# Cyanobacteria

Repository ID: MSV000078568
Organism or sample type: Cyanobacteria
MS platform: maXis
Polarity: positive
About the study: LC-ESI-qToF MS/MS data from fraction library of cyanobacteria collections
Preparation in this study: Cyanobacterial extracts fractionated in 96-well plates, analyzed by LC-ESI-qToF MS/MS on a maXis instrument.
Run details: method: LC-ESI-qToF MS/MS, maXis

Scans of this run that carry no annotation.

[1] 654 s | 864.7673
  (174.907 9)
  (226.952 41)
  (243.942 10)
  (270.983 9)
  (271.088 10)
  (320.867 11)
  (370.212 10)
  (386.933 10)
  (430.914 13)
  (441.297 75)
  (442.300 100)
  (443.307 49)
  (447.297 10)
  (594.798 10)

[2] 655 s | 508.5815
  (184.891 10)
  (256.265 17)
  (256.307 10)
  (285.294 9)
  (306.896 22)
  (314.842 8)
  (394.779 9)
  (409.458 8)
  (414.780 8)
  (441.296 100)
  (442.302 13)
  (459.314 10)
  (477.253 8)
  (508.577 93)

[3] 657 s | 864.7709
  (226.951 26)
  (226.988 10)
  (252.825 11)
  (320.871 21)
  (388.854 11)
  (441.299 100)
  (442.303 90)
  (443.301 28)
  (444.308 13)
  (446.882 10)
  (566.875 10)
  (596.788 9)
  (607.482 9)
  (632.018 10)

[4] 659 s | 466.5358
  (127.147 4)
  (128.149 4)
  (158.963 4)
  (167.033 4)
  (226.950 12)
  (263.122 4)
  (285.814 4)
  (297.335 4)
  (327.884 4)
  (330.856 4)
  (352.819 4)
  (362.936 5)
  (462.772 4)
  (466.535 100)

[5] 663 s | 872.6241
  (226.953 100)
  (323.115 64)
  (324.118 50)
  (373.948 35)
  (430.914 93)
  (431.923 37)
  (441.300 60)
  (442.300 40)
  (455.319 45)
  (566.895 40)
  (755.551 56)
  (763.484 37)
  (815.570 49)
  (872.624 70)

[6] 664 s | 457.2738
  (146.980 9)
  (184.892 11)
  (226.952 8)
  (235.120 9)
  (252.876 11)
  (320.860 27)
  (321.871 9)
  (336.711 10)
  (347.186 8)
  (415.304 9)
  (418.771 10)
  (418.881 8)
  (455.314 100)
  (457.269 42)

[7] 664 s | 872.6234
  (158.964 24)
  (226.950 61)
  (231.102 20)
  (323.113 54)
  (324.114 29)
  (362.161 29)
  (362.947 22)
  (441.302 39)
  (455.312 22)
  (566.882 21)
  (812.582 25)
  (815.559 24)
  (870.613 24)
  (872.623 100)

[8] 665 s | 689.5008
  (174.936 9)
  (216.925 11)
  (226.952 30)
  (362.929 13)
  (430.910 9)
  (465.248 10)
  (556.774 11)
  (577.362 10)
  (578.374 15)
  (685.432 9)
  (686.445 28)
  (686.952 12)
  (687.438 13)
  (689.497 100)

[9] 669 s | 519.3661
  (107.971 36)
  (170.201 46)
  (207.091 41)
  (226.960 58)
  (242.250 36)
  (249.922 37)
  (270.308 39)
  (293.098 39)
  (318.874 39)
  (330.848 84)
  (442.315 38)
  (516.366 45)
  (517.425 37)
  (519.372 100)

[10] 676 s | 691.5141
  (226.947 19)
  (422.883 7)
  (452.971 9)
  (465.238 9)
  (467.256 9)
  (577.369 9)
  (578.369 13)
  (579.380 24)
  (580.386 8)
  (627.093 7)
  (688.451 9)
  (689.491 38)
  (689.567 10)
  (691.508 100)

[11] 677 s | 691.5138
  (158.966 12)
  (415.269 7)
  (465.250 7)
  (467.265 15)
  (488.779 10)
  (488.880 7)
  (578.369 7)
  (579.386 32)
  (580.383 8)
  (628.888 8)
  (662.817 8)
  (676.885 8)
  (689.493 40)
  (691.508 100)

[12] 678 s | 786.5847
  (136.115 23)
  (226.955 74)
  (235.102 40)
  (268.955 32)
  (279.088 35)
  (353.181 23)
  (362.930 23)
  (430.913 42)
  (438.258 24)
  (441.296 30)
  (515.893 23)
  (583.877 38)
  (784.560 34)
  (786.584 100)

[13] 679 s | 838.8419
  (158.960 12)
  (226.951 100)
  (294.942 15)
  (297.176 9)
  (362.925 29)
  (422.391 9)
  (430.916 24)
  (431.925 9)
  (498.902 20)
  (566.886 29)
  (567.871 9)
  (634.880 15)
  (702.863 30)
  (838.845 19)

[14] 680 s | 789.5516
  (207.102 6)
  (217.080 6)
  (226.950 7)
  (235.098 12)
  (279.085 15)
  (617.394 9)
  (618.399 7)
  (677.423 15)
  (678.419 6)
  (729.525 13)
  (730.528 14)
  (786.577 11)
  (787.590 6)
  (789.544 100)

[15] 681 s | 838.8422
  (158.965 24)
  (226.951 100)
  (294.938 18)
  (362.925 31)
  (430.911 15)
  (498.900 15)
  (515.352 11)
  (537.777 7)
  (566.888 31)
  (567.871 8)
  (634.880 22)
  (702.859 17)
  (752.470 8)
  (770.842 12)

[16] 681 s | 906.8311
  (158.962 12)
  (226.951 100)
  (362.848 11)
  (362.926 26)
  (430.913 13)
  (441.298 11)
  (494.558 21)
  (498.895 15)
  (558.880 12)
  (566.886 20)
  (634.887 13)
  (702.855 18)
  (706.887 11)
  (770.844 21)

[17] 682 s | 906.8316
  (158.965 23)
  (226.950 100)
  (296.121 11)
  (430.913 33)
  (494.556 20)
  (498.896 16)
  (535.302 12)
  (566.887 12)
  (634.871 37)
  (662.300 11)
  (702.850 13)
  (770.846 14)
  (786.698 12)
  (906.828 18)

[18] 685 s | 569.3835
  (158.964 16)
  (226.954 53)
  (294.940 10)
  (362.928 60)
  (430.915 30)
  (442.295 4)
  (457.250 4)
  (505.985 3)
  (534.341 3)
  (566.384 5)
  (566.626 10)
  (567.624 7)
  (567.673 5)
  (569.382 100)

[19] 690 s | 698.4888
  (117.099 10)
  (158.966 14)
  (216.924 12)
  (226.953 100)
  (285.152 11)
  (311.296 12)
  (324.877 9)
  (357.136 10)
  (362.923 15)
  (430.917 46)
  (498.899 25)
  (528.802 9)
  (566.888 45)
  (698.485 39)

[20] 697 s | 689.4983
  (226.950 10)
  (362.927 7)
  (430.512 5)
  (430.914 7)
  (577.371 7)
  (578.360 7)
  (579.385 6)
  (621.465 11)
  (622.491 5)
  (685.427 6)
  (686.427 7)
  (687.415 5)
  (687.923 5)
  (689.493 100)

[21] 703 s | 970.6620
  (158.963 16)
  (226.950 100)
  (354.169 19)
  (362.928 35)
  (418.188 13)
  (430.908 42)
  (498.901 36)
  (634.859 14)
  (702.864 13)
  (770.845 17)
  (838.833 16)
  (906.818 15)
  (911.679 13)
  (970.658 47)

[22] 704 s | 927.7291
  (226.954 15)
  (227.962 13)
  (268.930 7)
  (335.221 18)
  (388.844 9)
  (615.492 10)
  (629.475 10)
  (630.490 9)
  (671.480 15)
  (672.508 9)
  (815.623 7)
  (906.753 7)
  (925.594 8)
  (927.727 100)

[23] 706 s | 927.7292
  (158.966 5)
  (226.952 15)
  (320.865 4)
  (335.220 9)
  (362.927 10)
  (430.908 4)
  (508.580 8)
  (615.487 5)
  (671.486 13)
  (672.501 4)
  (702.864 4)
  (789.561 4)
  (925.742 5)
  (927.723 100)

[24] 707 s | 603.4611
  (158.965 23)
  (178.067 9)
  (226.952 59)
  (238.255 12)
  (252.877 11)
  (294.944 9)
  (362.923 12)
  (430.913 18)
  (431.909 9)
  (503.489 10)
  (593.604 10)
  (601.271 11)
  (601.451 14)
  (603.455 100)

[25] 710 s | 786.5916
  (189.092 14)
  (205.083 12)
  (226.949 27)
  (233.079 16)
  (251.092 17)
  (279.085 100)
  (280.092 20)
  (297.100 18)
  (353.154 12)
  (617.402 15)
  (677.416 12)
  (729.526 19)
  (730.522 13)
  (784.561 18)

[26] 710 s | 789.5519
  (189.089 7)
  (205.082 9)
  (226.953 11)
  (233.083 19)
  (235.097 7)
  (251.093 13)
  (279.085 49)
  (280.090 13)
  (297.097 13)
  (617.399 7)
  (677.421 7)
  (729.534 11)
  (730.526 10)
  (789.548 100)

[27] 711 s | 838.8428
  (158.963 12)
  (226.953 100)
  (227.951 9)
  (294.943 10)
  (362.931 21)
  (430.911 9)
  (431.916 8)
  (498.898 17)
  (566.893 19)
  (634.874 12)
  (702.867 30)
  (703.509 8)
  (703.874 7)
  (770.875 7)

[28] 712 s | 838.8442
  (158.965 15)
  (204.816 5)
  (226.951 100)
  (362.923 9)
  (395.890 5)
  (402.851 5)
  (430.917 23)
  (498.901 10)
  (566.888 30)
  (634.872 12)
  (635.012 5)
  (702.862 21)
  (770.852 8)
  (771.740 5)

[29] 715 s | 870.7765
  (158.959 20)
  (226.952 100)
  (242.922 25)
  (259.114 12)
  (305.099 13)
  (362.928 24)
  (430.916 39)
  (566.893 29)
  (575.396 13)
  (703.513 14)
  (770.844 14)
  (815.560 17)
  (867.658 19)
  (868.659 13)

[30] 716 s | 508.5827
  (207.960 7)
  (226.953 7)
  (270.322 6)
  (284.298 7)
  (371.162 7)
  (379.805 7)
  (439.167 7)
  (441.298 8)
  (448.860 8)
  (483.904 7)
  (505.526 9)
  (506.321 8)
  (506.536 14)
  (508.580 100)
